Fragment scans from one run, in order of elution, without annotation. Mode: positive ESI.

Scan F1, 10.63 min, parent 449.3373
59.0627	38
88.1138	2
102.1300	2
301.0199	3
320.9189	3
327.9826	7
328.9637	6
328.9854	4
352.9538	2
370.9562	6
389.0096	13
389.0364	2
389.0542	2
449.3405	100

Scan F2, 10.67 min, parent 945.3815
608.8657	8
609.8618	7
610.8580	11
611.8950	8
640.9135	17
640.9462	1
641.9196	18
642.9294	11
643.9171	4
643.9635	2
644.9192	2
644.9632	2
645.9260	5
945.3708	100

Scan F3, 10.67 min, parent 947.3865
609.8564	1
610.8668	8
611.8793	15
612.8790	4
613.8882	4
641.9170	3
642.9247	19
643.9337	19
644.9376	12
645.9392	1
645.9608	2
887.1837	1
887.5579	1
947.3911	100

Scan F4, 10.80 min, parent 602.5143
88.1132	77
284.9771	4
285.1756	4
315.1531	5
385.2531	4
416.2644	10
417.2618	9
507.1616	7
525.1956	6
525.2373	6
537.2593	9
542.2252	6
585.4339	6
602.5144	100

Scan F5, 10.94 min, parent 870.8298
551.5009	2
579.5431	2
580.5386	19
581.5382	47
582.5421	59
582.5801	2
583.5458	33
785.5875	6
870.8272	100

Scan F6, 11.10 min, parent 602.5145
88.1138	73
212.1276	5
416.2590	4
417.2762	10
482.2941	4
525.2189	23
537.2480	19
555.2694	18
585.4717	9
602.5144	100

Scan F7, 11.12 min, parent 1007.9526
135.1202	2
355.3404	2
367.3384	6
369.3532	29
381.3523	2
449.4135	6
579.4540	4
579.4839	2
655.6147	3
719.6662	6
737.6923	57
947.7617	2
947.8107	13
1007.9496	100

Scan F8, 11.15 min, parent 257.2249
89.0337	18
98.9757	31
113.0313	14
114.9508	10
131.0820	36
147.1143	13
154.9347	17
155.9751	13
173.1278	100
196.9483	17
197.1283	23
215.1382	20
240.1499	80
257.2238	52

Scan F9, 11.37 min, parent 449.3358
59.0623	29
449.3378	100

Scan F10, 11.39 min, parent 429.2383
102.1310	9
103.1291	6
258.9535	5
272.1595	14
300.1596	6
308.9007	5
308.9206	6
308.9698	16
350.8963	5
368.9184	8
368.9912	14
385.0180	4
410.9286	13
429.2369	100

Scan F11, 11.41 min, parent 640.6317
88.1101	2
102.1250	4
155.1093	2
250.1810	12
283.2629	5
310.0453	2
473.3379	10
536.3517	3
536.8838	6
580.3294	3
596.8819	3
605.5406	6
623.3428	4
640.6302	100

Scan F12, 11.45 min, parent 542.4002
88.1131	19
196.9732	4
225.0043	10
235.0268	2
253.0385	1
477.2862	12
495.3019	2
507.3320	51
542.4050	100

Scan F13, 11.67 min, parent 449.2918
59.0629	13
449.2862	100

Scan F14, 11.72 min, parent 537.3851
147.0678	6
281.0533	67
282.0472	100
416.0447	58
459.1936	28
477.2054	23
504.1095	61
520.1487	30

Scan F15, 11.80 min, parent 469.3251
102.1292	3
469.3272	100

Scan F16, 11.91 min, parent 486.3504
88.1130	20
102.1287	4
486.3537	100

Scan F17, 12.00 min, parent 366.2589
88.1124	45
201.0451	13
203.0557	3
223.1083	3
263.0180	3
279.0930	100
305.9414	4
331.9562	3
366.2598	13

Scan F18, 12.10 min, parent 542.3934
88.1126	21
196.9808	6
206.9988	9
225.0051	26
235.0317	10
237.0470	8
253.0355	9
372.1588	6
460.2025	9
482.1912	7
507.3233	7
507.3374	28
525.3428	10
542.3934	100

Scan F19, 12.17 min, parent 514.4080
88.1133	22
413.2593	7
413.2808	3
514.4118	100

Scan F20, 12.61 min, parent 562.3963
88.1118	15
562.3992	100

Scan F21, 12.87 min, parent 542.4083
88.1137	58
196.9760	7
225.0078	23
235.0283	7
237.0443	7
253.0407	18
507.3300	100

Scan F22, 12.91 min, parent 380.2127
88.1138	13
98.9775	8
102.1288	100
259.9384	80
260.9553	4
279.0914	83
301.8676	23
301.8841	9
319.8864	93

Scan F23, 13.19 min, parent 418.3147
88.1128	100
105.0287	5
133.9825	6
245.0324	5
256.9673	6
289.0289	5
297.8911	7
297.9224	10
315.0095	10
335.2229	6
355.9860	5
357.9254	5
357.9976	7
401.2531	5

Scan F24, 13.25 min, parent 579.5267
253.2529	1
413.2527	1
519.2677	1
579.5350	100

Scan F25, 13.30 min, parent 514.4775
88.1137	100
413.2682	70
514.4769	32

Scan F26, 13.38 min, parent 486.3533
88.1137	20
102.1268	3
131.0348	4
233.1922	4
278.9445	5
321.9161	4
343.1405	13
354.0856	9
398.0732	6
399.2534	5
425.9985	5
426.0291	3
426.1733	5
486.3508	100

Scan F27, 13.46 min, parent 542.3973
88.1128	12
225.0043	7
235.0265	2
253.0386	1
507.3370	22
542.3997	100

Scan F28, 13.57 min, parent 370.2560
88.1119	60
107.9677	32
249.8892	7
265.9923	100
309.9829	37

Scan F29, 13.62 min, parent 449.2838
59.0629	14
388.9587	3
449.2886	100

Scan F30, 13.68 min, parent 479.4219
88.1132	100
89.1160	25

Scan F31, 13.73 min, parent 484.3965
88.1159	13
102.1290	34
259.9735	54
484.4028	100

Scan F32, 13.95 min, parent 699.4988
120.9654	1
253.2479	1
579.5336	20
601.5143	26
699.4922	100

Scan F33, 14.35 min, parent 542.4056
88.1119	10
225.0094	11
235.0279	3
495.2896	5
507.3389	34
542.4043	100

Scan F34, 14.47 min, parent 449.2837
59.0630	23
449.2883	100

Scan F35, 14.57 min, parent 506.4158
88.1122	49
102.1259	7
116.1439	100

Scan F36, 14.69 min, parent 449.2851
59.0631	14
388.9291	2
405.0292	1
449.2855	100

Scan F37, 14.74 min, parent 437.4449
88.1121	64
149.0224	15
150.0277	13
256.9642	100
317.0107	8
354.2145	16
377.1151	21
377.1832	8
377.1997	55
377.2439	21
392.2872	29
437.4439	82

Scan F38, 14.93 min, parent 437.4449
88.1132	48
149.0220	12
150.0294	7
256.9645	100
317.0294	28
377.1974	40

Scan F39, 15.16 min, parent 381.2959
88.1154	16
102.1255	19
172.9432	17
238.9305	17
260.9555	100
261.0284	18
277.0034	12
280.1017	29
295.9673	18
320.9358	15
320.9579	25
321.0119	39
321.0618	11
381.2990	84

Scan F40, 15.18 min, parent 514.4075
88.1140	16
89.0577	2
230.9562	3
394.0008	2
413.2670	28
454.1065	6
454.1216	6
454.1923	1
497.2046	4
497.3683	4
514.4117	100

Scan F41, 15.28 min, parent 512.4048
88.1112	7
89.0620	4
102.1292	24
128.9523	5
133.0807	8
177.1124	8
327.1990	100
430.2365	12
495.3875	60

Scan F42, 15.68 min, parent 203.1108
82.9985	53
101.0108	47
101.9512	7
143.0550	100

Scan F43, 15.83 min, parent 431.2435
310.9365	6
326.9170	9
370.9224	33
370.9958	13
378.9116	45
378.9239	18
431.2463	100

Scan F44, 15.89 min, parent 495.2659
102.1276	3
374.9340	12
413.2670	100
416.9528	3
434.9098	3
434.9260	5
495.2728	35

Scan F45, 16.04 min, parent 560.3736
231.9801	6
403.2350	2
560.3817	100

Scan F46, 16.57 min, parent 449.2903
59.0632	21
284.9652	1
328.9373	2
344.9473	1
388.9630	6
449.2877	100

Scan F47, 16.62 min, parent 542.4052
88.1127	11
225.0024	9
235.0247	4
253.0363	1
507.3297	4
507.3497	6
525.4067	6
542.4017	100

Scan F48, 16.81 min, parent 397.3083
88.1150	8
216.9428	11
232.9576	15
256.9673	16
258.9410	24
276.9379	16
276.9524	14
296.1585	10
312.1333	12
336.9690	43
337.1927	6
338.9696	8
339.1475	12
397.3053	100

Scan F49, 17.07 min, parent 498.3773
88.1131	25
344.9442	10
372.9692	56
413.2666	83
463.1126	3
498.3825	100

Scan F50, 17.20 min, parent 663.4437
327.0829	1
439.1975	4
495.2623	19
551.3289	19
562.4006	10
576.4131	20
607.3712	5
607.3934	23
663.4520	100

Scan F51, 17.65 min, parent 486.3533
87.0473	1
88.1135	19
102.1280	3
269.1113	3
425.9817	5
486.3499	100

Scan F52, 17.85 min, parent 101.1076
55.0574	6
56.0608	10
59.0622	23
83.0872	7
84.0891	12
101.1091	100

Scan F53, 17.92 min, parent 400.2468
88.1137	33
121.0672	7
133.0831	7
165.0896	7
256.9658	8
271.1531	59
278.8507	8
327.1996	6
338.9058	3
339.9661	10
340.0093	7
355.1927	6
383.2788	100
400.2462	31

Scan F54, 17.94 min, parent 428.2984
88.1140	5
100.1128	3
100.1212	3
102.1317	9
121.0616	1
271.1562	16
299.1547	14
307.8991	5
428.2975	100

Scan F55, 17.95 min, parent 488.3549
89.0605	1
121.0679	5
165.0934	6
359.2123	8
471.3268	35
488.3569	100

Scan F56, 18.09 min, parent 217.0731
54.9883	21
71.9541	4
98.9774	100
114.9212	28
155.9784	27
157.0157	90
158.0151	8
173.0801	6
175.9870	6

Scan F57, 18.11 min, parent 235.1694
98.9760	24
112.9246	7
113.9558	1
114.9187	11
174.9352	10
175.0060	5
176.8831	8
179.0977	5
179.1076	6
192.8856	11
216.9500	27
235.1699	100

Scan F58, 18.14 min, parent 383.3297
130.9332	24
172.9805	15
174.9219	10
180.9753	10
218.9444	42
219.0203	15
234.9797	23
242.9894	10
256.9655	17
256.9946	12
262.9609	10
322.9912	100
339.0073	23
383.3311	72

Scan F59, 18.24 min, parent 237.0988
98.9758	100
158.9983	29
159.0270	24
159.0360	28
219.0915	39

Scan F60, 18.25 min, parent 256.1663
85.0377	8
105.0368	3
113.9488	6
163.0760	48
177.9510	12
239.1528	100
256.1697	33

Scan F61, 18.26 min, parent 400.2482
74.0990	2
88.1154	18
121.0624	3
121.0701	2
256.9629	25
257.9690	41
271.1485	36
338.9710	21
339.9741	100
383.2656	20
383.2850	47
400.2484	20

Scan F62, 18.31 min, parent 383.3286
130.9326	26
172.9804	17
174.9216	8
202.9709	10
216.9693	7
218.9475	20
234.9767	8
256.9645	18
260.9576	9
260.9978	8
322.9909	100
323.0652	7
339.0057	14
383.3295	57

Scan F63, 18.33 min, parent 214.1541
85.0384	12
113.0352	65
155.0691	3
155.0840	14
197.1310	100

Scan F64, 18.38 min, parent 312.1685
73.0275	22
89.0638	8
121.0570	2
165.0961	5
183.1037	100
233.8689	16
239.1453	33
267.1429	47
295.1887	44
312.1671	41

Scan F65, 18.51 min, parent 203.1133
83.0003	76
101.0087	57
143.0188	27
143.0563	100
203.1142	34

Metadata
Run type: standard
Method: QTOF positive mode
Material: lipid standards
Project: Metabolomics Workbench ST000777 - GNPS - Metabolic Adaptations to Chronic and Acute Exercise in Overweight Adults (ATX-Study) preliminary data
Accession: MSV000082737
